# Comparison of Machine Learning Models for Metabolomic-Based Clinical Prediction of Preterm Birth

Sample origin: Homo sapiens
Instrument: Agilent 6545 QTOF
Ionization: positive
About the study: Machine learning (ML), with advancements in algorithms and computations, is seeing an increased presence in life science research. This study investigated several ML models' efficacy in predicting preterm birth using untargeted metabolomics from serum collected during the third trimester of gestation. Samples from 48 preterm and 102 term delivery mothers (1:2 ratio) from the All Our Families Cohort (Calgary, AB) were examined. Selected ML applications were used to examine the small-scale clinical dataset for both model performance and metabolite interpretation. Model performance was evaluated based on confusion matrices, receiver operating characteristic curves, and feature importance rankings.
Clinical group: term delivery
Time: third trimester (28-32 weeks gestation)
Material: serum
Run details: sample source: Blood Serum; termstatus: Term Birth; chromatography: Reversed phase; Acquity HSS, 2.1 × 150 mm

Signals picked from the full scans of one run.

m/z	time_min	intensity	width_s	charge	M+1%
259.093	7.58	1.4e3	4	-	-
440.767	7.58	1.1e3	9	-	-
593.385	7.58	5.8e2	10	-	-
681.437	7.59	1.1e3	10	1	35
725.463	7.59	9.9e2	9	-	-
429.208	7.59	1.7e3	4	-	-
374.226	7.59	1.0e3	10	-	-
309.144	7.60	8.5e2	5	-	-
239.124	7.61	1.9e3	4	-	-
423.196	7.61	1.3e3	5	-	-
239.161	7.61	6.7e2	4	-	-
199.132	7.61	5.8e2	5	-	-
148.562	7.61	6.5e2	4	-	-
289.176	7.62	1.0e3	4	-	-
281.135	7.64	8.0e2	7	-	-
335.182	7.64	2.2e3	4	1	25
421.181	7.65	4.3e3	3	1	17
132.003	7.65	2.5e3	86	-	-
409.218	7.65	2.0e3	4	1	22
68.993	7.65	2.0e3	91	-	-
367.171	7.65	8.2e2	6	-	-
172.169	7.65	1.4e3	4	-	-
122.964	7.65	9.1e2	29	-	-
286.143	7.66	2.1e3	3	1	29
244.263	7.67	3.7e3	4	1	14
249.109	7.67	9.4e2	4	-	-
447.255	7.67	6.4e2	19	-	-
98.096	7.67	1.7e3	4	-	-
277.140	7.67	1.6e3	4	1	20
307.150	7.68	1.9e3	4	1	18
267.156	7.69	8.5e2	7	-	-
315.215	7.69	6.8e2	4	-	-
285.168	7.69	8.3e2	4	-	-
289.141	7.70	1.1e3	4	-	-
343.294	7.70	6.5e2	4	-	-
203.104	7.71	2.2e3	4	1	13
206.117	7.71	1.3e3	4	-	-
181.122	7.71	1.1e3	3	-	-
288.645	7.71	8.0e2	4	-	-
541.272	7.71	6.0e2	4	-	-
425.242	7.71	5.7e2	11	-	-
519.291	7.71	1.0e3	3	1	37
285.257	7.72	3.9e3	4	1	22
253.140	7.72	1.4e3	4	-	-
395.202	7.72	7.1e2	4	-	-
228.195	7.72	3.1e3	9	1	16
279.156	7.72	1.9e3	5	-	-
231.062	7.72	1.7e3	3	-	-
268.188	7.72	1.3e3	9	-	-
297.130	7.72	8.1e2	4	-	-
369.225	7.72	6.6e2	6	-	-
397.182	7.73	8.4e2	6	-	-
259.093	7.74	4.0e3	3	1	12
304.283	7.74	2.0e3	3	1	18
289.200	7.74	1.1e3	4	-	-
208.133	7.75	1.8e3	4	-	-
61.007	7.75	9.2e2	27	-	-
184.591	7.75	6.3e2	3	-	-
180.102	7.76	9.7e2	4	-	-
302.267	7.77	3.3e3	4	1	24
441.208	7.77	1.1e3	4	-	-
89.507	7.78	2.6e3	92	-	-
255.167	7.78	1.6e3	4	-	-
363.213	7.78	9.3e2	4	-	-
316.187	7.78	6.0e2	4	-	-
242.283	7.81	1.6e3	3	1	26
313.161	7.81	9.5e2	4	-	-
172.169	7.82	1.4e3	4	-	-
214.252	7.82	6.0e2	8	-	-
405.186	7.83	2.6e3	3	1	20
281.172	7.84	1.1e3	12	-	-
180.136	7.85	3.0e3	4	-	-
209.114	7.85	1.0e3	9	-	-
119.067	7.85	7.8e2	5	-	-
253.176	7.85	3.0e3	4	1	16
251.124	7.85	2.4e3	5	1	14
247.166	7.86	9.7e2	4	-	-
250.114	7.86	9.1e2	10	2	32
304.283	7.86	1.9e3	4	1	19
393.187	7.86	9.6e2	5	-	-
623.389	7.86	7.9e2	13	-	-
139.581	7.86	7.4e2	4	-	-
200.164	7.87	1.4e3	3	-	-
601.365	7.87	8.7e2	9	-	-
223.063	7.88	6.9e2	5	-	-
411.197	7.88	6.3e2	7	-	-
293.134	7.88	7.1e2	6	-	-
492.317	7.88	6.6e2	10	-	-
535.337	7.89	2.1e3	11	-	-
112.956	7.89	6.4e2	87	-	-
403.264	7.90	4.1e3	10	1	18
447.289	7.90	3.8e3	10	1	18
579.362	7.90	1.5e3	10	-	-
491.312	7.91	3.0e3	11	-	-
513.312	7.91	2.0e3	9	2	51
535.827	7.91	9.4e2	10	-	-
359.239	7.91	2.0e3	9	-	-
322.200	7.91	1.3e3	3	-	-
469.788	7.91	1.1e3	10	-	-
295.150	7.92	1.5e3	4	-	-
557.338	7.92	1.4e3	10	2	55
491.801	7.92	9.8e2	10	-	-
579.852	7.92	6.4e2	10	-	-
315.212	7.93	1.7e3	6	-	-
309.166	7.93	1.0e3	5	-	-
469.286	7.94	2.0e3	11	-	-
633.253	7.94	6.1e2	4	-	-
459.067	7.94	1.3e3	4	-	-
178.013	7.95	2.9e3	4	2	19
180.963	7.95	2.6e3	4	-	-
158.519	7.95	1.5e3	4	2	31
162.038	7.95	1.2e3	4	-	-
328.150	7.95	1.2e3	4	-	-
339.176	7.95	1.1e3	6	-	-
236.073	7.95	1.0e3	4	-	-
447.775	7.95	8.8e2	10	-	-
319.989	7.95	8.1e2	4	-	-
239.020	7.95	7.3e2	3	-	-
221.988	7.95	6.3e2	3	-	-
150.016	7.96	4.0e3	4	-	-
302.999	7.96	2.7e3	4	1	19
129.001	7.96	2.1e3	4	-	-
347.040	7.96	2.0e3	2	2	47
150.513	7.96	1.5e3	4	-	-
171.026	7.96	9.6e2	4	-	-
125.005	7.96	7.0e2	4	-	-
343.192	7.96	6.9e2	9	-	-
219.047	7.96	3.6e3	4	1	13
179.014	7.96	2.6e3	4	2	35
175.024	7.96	8.7e2	5	-	-
259.533	7.96	6.0e2	3	-	-
162.539	7.96	5.9e2	3	-	-
321.166	7.97	4.0e3	4	1	15
101.950	7.97	1.9e3	129	-	-
180.011	7.97	1.2e3	4	-	-
249.109	7.97	1.2e3	4	-	-
379.207	7.97	6.3e2	6	-	-
303.156	7.97	8.3e2	5	-	-
321.107	7.97	6.3e2	3	-	-
243.025	7.97	6.1e2	5	-	-
367.210	7.98	1.8e3	5	1	25
212.087	7.98	1.3e3	4	-	-
385.220	7.98	2.5e3	4	1	22
172.169	7.99	2.6e3	4	-	-
286.273	7.99	2.2e3	4	1	21
425.260	7.99	1.6e3	11	-	-
379.171	7.99	5.8e2	7	-	-
128.951	7.99	2.1e3	129	-	-
439.228	7.99	7.4e2	3	-	-
225.195	7.99	6.2e2	4	-	-
413.135	8.01	1.3e3	9	1	23
205.119	8.01	7.5e2	4	-	-
249.145	8.02	1.6e3	10	-	-
294.202	8.02	7.0e2	4	-	-
277.140	8.02	4.4e3	4	1	14
251.161	8.02	6.3e2	8	-	-
255.158	8.03	1.7e3	4	-	-
265.104	8.03	2.4e3	4	-	-
425.761	8.03	6.7e2	11	-	-
369.187	8.04	6.7e2	6	-	-
381.234	8.04	6.5e2	9	-	-
225.148	8.06	1.1e3	4	-	-
223.130	8.06	6.5e2	7	-	-
247.129	8.07	1.8e3	4	-	-
332.182	8.08	1.5e3	3	-	-
160.956	8.08	9.6e2	85	-	-
261.109	8.08	6.2e2	5	-	-
289.140	8.09	2.5e3	4	1	17
353.192	8.09	1.4e3	5	-	-
403.253	8.09	9.2e2	3	-	-
209.153	8.09	7.6e2	5	-	-
307.187	8.10	2.6e3	3	-	-
178.122	8.11	1.4e3	5	-	-
359.181	8.11	7.5e2	16	-	-
385.220	8.12	1.5e3	4	1	22
281.135	8.12	9.7e2	4	-	-
212.088	8.12	2.3e3	4	2	22
349.161	8.12	9.7e2	4	-	-
402.247	8.12	6.4e2	5	-	-
232.600	8.12	5.8e2	5	-	-
403.247	8.13	6.7e2	5	-	-
425.212	8.13	6.4e2	6	-	-
330.166	8.13	9.0e2	4	-	-
417.244	8.13	6.3e2	8	-	-
265.103	8.14	3.8e3	4	1	12
347.218	8.14	7.1e2	5	-	-
286.273	8.15	2.8e3	4	1	17
156.578	8.15	6.2e2	3	-	-
369.223	8.17	2.4e3	4	1	21
233.114	8.17	1.2e3	5	-	-
84.959	8.18	2.2e3	130	-	-
299.181	8.18	2.4e3	4	1	17
230.112	8.18	6.5e2	4	-	-
305.171	8.18	6.4e2	14	-	-
307.150	8.18	6.0e2	9	-	-
302.304	8.19	1.7e3	5	1	22
393.187	8.19	8.3e2	4	-	-
373.218	8.19	6.0e2	5	-	-
285.064	8.19	1.1e3	4	-	-
379.207	8.19	8.7e2	4	-	-
432.309	8.19	7.5e2	4	-	-
414.299	8.20	8.4e2	3	-	-
257.070	8.20	7.5e2	4	-	-
265.145	8.20	6.0e2	4	-	-
244.637	8.20	6.0e2	3	-	-
183.069	8.20	5.8e2	5	-	-
472.301	8.20	1.5e3	4	1	34
147.030	8.20	1.3e3	132	-	-
450.319	8.20	8.9e2	3	1	30
224.095	8.20	7.8e2	3	-	-
125.986	8.21	4.1e3	131	-	-
630.386	8.21	8.6e2	9	2	55
347.265	8.21	7.6e2	3	-	-
219.135	8.21	5.8e2	11	-	-
263.161	8.22	4.4e3	5	1	16
608.372	8.22	9.4e2	11	2	69
299.145	8.22	1.2e3	4	-	-
586.360	8.22	1.2e3	11	-	-
240.120	8.23	1.2e3	5	-	-
233.151	8.24	1.8e3	5	-	-
564.346	8.24	1.3e3	12	1	23
309.130	8.24	9.6e2	4	-	-
275.123	8.24	9.2e2	4	-	-
586.861	8.24	7.7e2	9	-	-
255.099	8.24	6.5e2	5	-	-
213.148	8.25	8.1e2	4	-	-
155.569	8.25	7.9e2	4	-	-
248.162	8.25	6.1e2	5	-	-
253.140	8.25	1.2e3	4	-	-
176.143	8.25	6.5e2	4	-	-
316.187	8.26	6.4e2	4	-	-
343.207	8.26	6.1e2	5	-	-
387.179	8.26	2.0e3	4	1	22
425.134	8.26	1.5e3	4	1	22
404.205	8.26	1.4e3	4	-	-
70.493	8.26	6.9e2	15	-	-
542.333	8.27	1.6e3	11	-	-
564.848	8.27	8.2e2	10	-	-
189.090	8.27	7.7e2	4	-	-
81.520	8.28	7.6e2	56	-	-
291.205	8.28	6.9e2	3	-	-
439.229	8.29	5.8e2	4	-	-
207.135	8.29	1.2e3	5	-	-
335.182	8.30	2.6e3	5	1	19
285.204	8.30	1.5e3	4	-	-
303.216	8.30	1.2e3	3	-	-
542.835	8.30	8.8e2	9	-	-
396.239	8.30	7.4e2	13	-	-
520.320	8.30	1.7e3	11	2	59
191.598	8.30	7.1e2	3	-	-
418.252	8.30	6.0e2	14	-	-
498.307	8.31	1.5e3	11	-	-
681.436	8.31	9.4e2	14	-	-
379.171	8.32	7.9e2	5	-	-
259.129	8.32	6.5e2	9	-	-
280.188	8.33	1.0e3	4	-	-
498.808	8.33	9.0e2	10	-	-
198.185	8.34	3.7e3	4	1	13
126.075	8.34	8.8e2	4	-	-
105.561	8.34	8.3e2	3	-	-
393.187	8.35	1.2e3	4	1	25
307.114	8.35	1.1e3	3	-	-
374.226	8.35	7.8e2	13	2	40
254.120	8.37	2.4e3	4	1	16
637.411	8.37	1.4e3	12	1	33
235.130	8.37	5.8e2	6	-	-
476.294	8.38	1.5e3	11	2	52
225.148	8.38	1.4e3	4	-	-
279.192	8.38	9.2e2	7	-	-
221.117	8.38	7.6e2	4	-	-
263.161	8.38	3.9e3	4	1	16
759.426	8.38	2.0e3	2	1	37
333.166	8.38	1.8e3	5	1	19
224.603	8.38	1.5e3	3	2	32
255.156	8.38	1.5e3	3	-	-
476.185	8.38	9.9e2	3	-	-
453.179	8.38	8.8e2	4	-	-
407.182	8.38	8.5e2	2	-	-
594.388	8.38	6.5e2	10	-	-
386.252	8.39	3.5e3	3	1	19
311.145	8.39	2.5e3	7	1	17
341.120	8.39	8.7e2	4	-	-
277.178	8.39	1.3e3	6	-	-
251.162	8.39	1.1e3	5	-	-
472.301	8.40	1.0e3	3	1	35
450.320	8.40	8.0e2	4	-	-
307.047	8.41	2.3e3	4	1	23
593.385	8.41	2.0e3	12	-	-
269.171	8.41	1.8e3	5	1	15
242.069	8.41	1.0e3	3	-	-
121.028	8.41	1.0e3	4	-	-
93.989	8.41	9.8e2	3	-	-
172.052	8.41	7.0e2	4	-	-
467.166	8.42	2.1e3	4	1	32
275.161	8.42	1.2e3	15	-	-
531.217	8.42	7.4e2	3	-	-
360.177	8.42	6.1e2	5	-	-
137.522	8.43	1.4e3	4	-	-
454.281	8.43	1.2e3	11	2	53
114.502	8.43	1.1e3	4	-	-
324.038	8.43	7.3e2	4	-	-
549.359	8.43	2.8e3	12	1	25
299.182	8.43	2.7e3	4	1	13
432.268	8.44	9.0e2	11	-	-
251.127	8.44	1.1e3	4	-	-
209.117	8.44	8.2e2	3	-	-
174.559	8.44	7.0e2	3	-	-
505.333	8.45	3.7e3	10	-	-
379.207	8.45	1.5e3	4	1	22
437.192	8.46	4.3e3	3	1	20
173.078	8.46	6.1e2	4	-	-
339.176	8.47	3.2e3	6	1	16
506.336	8.47	1.0e3	10	-	-
272.294	8.47	9.0e2	5	-	-
500.377	8.49	5.8e2	9	-	-
319.150	8.50	1.3e3	3	-	-
456.351	8.50	6.3e2	11	-	-
295.188	8.51	6.0e2	8	-	-
410.254	8.52	6.1e2	8	2	55
332.315	8.52	8.3e2	3	-	-
171.138	8.52	6.0e2	5	-	-
231.135	8.53	2.0e3	4	-	-
331.150	8.53	1.7e3	4	1	20
425.183	8.53	7.8e2	3	-	-
209.153	8.54	4.3e3	3	1	13
213.096	8.54	2.7e3	4	2	23
330.299	8.54	8.5e2	4	-	-
233.608	8.54	1.1e3	5	2	41
404.262	8.54	5.9e2	3	-	-
305.171	8.55	9.5e2	5	-	-
121.088	8.55	9.5e2	4	-	-
306.204	8.55	7.5e2	4	-	-
305.208	8.55	5.8e2	13	-	-
303.156	8.56	1.1e3	4	-	-
221.150	8.58	3.8e3	5	-	-
142.976	8.58	1.5e3	129	-	-
445.198	8.58	8.0e2	12	-	-
331.223	8.58	6.3e2	5	-	-
186.185	8.59	1.8e3	3	-	-
439.228	8.59	1.6e3	3	-	-
615.381	8.59	9.5e2	9	-	-
491.298	8.59	6.9e2	12	-	-
415.210	8.60	7.3e2	4	-	-
321.166	8.60	7.1e2	5	-	-
207.135	8.60	8.5e2	4	-	-
195.583	8.62	1.7e3	4	2	28
308.125	8.62	7.9e2	3	-	-
615.881	8.62	6.0e2	10	-	-
272.294	8.62	1.3e3	4	1	21
277.140	8.62	1.0e3	4	-	-
593.869	8.62	6.3e2	11	-	-
315.155	8.62	5.7e2	5	-	-
355.148	8.62	5.7e2	5	-	-
571.855	8.63	7.2e2	10	-	-
447.273	8.63	1.5e3	13	-	-
469.286	8.63	9.8e2	13	-	-
332.315	8.65	1.1e3	4	-	-
289.176	8.65	1.6e3	4	-	-
352.983	8.65	1.0e3	5	-	-
119.086	8.65	7.0e2	4	-	-
348.988	8.66	3.1e3	5	-	-
350.986	8.66	2.9e3	5	-	-
251.163	8.66	2.4e3	4	1	16
252.122	8.66	1.0e3	4	-	-
317.134	8.66	9.9e2	3	-	-
327.007	8.66	8.9e2	6	-	-
98.984	8.66	8.7e2	6	-	-
425.762	8.66	6.5e2	15	-	-
447.775	8.66	6.0e2	16	-	-
373.254	8.66	2.2e3	6	1	20
523.301	8.66	8.9e2	3	-	-
261.145	8.66	8.7e2	4	-	-
212.200	8.66	8.5e2	4	-	-
417.223	8.67	1.5e3	4	-	-
239.124	8.67	1.4e3	3	-	-
407.202	8.67	1.1e3	6	-	-
135.080	8.67	8.7e2	4	-	-
329.004	8.67	8.4e2	6	-	-
165.572	8.67	7.5e2	4	-	-
258.278	8.67	1.0e3	6	-	-
425.260	8.68	1.4e3	13	-	-
96.960	8.68	1.2e3	85	-	-
571.354	8.68	1.2e3	10	-	-
549.843	8.69	6.7e2	11	2	45
345.202	8.70	2.1e3	5	1	19
184.591	8.70	1.4e3	4	2	26
316.187	8.70	2.4e3	5	1	19
164.077	8.70	1.1e3	3	-	-
257.174	8.70	1.1e3	4	-	-
271.189	8.70	8.3e2	4	-	-
371.325	8.71	5.8e2	3	-	-
361.257	8.71	2.0e3	3	1	22
330.299	8.71	1.8e3	4	-	-
304.299	8.71	6.1e2	4	-	-
343.246	8.72	2.2e3	3	1	19
200.106	8.72	1.4e3	4	2	30
527.830	8.73	7.2e2	12	-	-
403.247	8.73	1.7e3	13	2	46
363.176	8.74	2.6e3	4	1	18
527.328	8.75	1.2e3	11	-	-
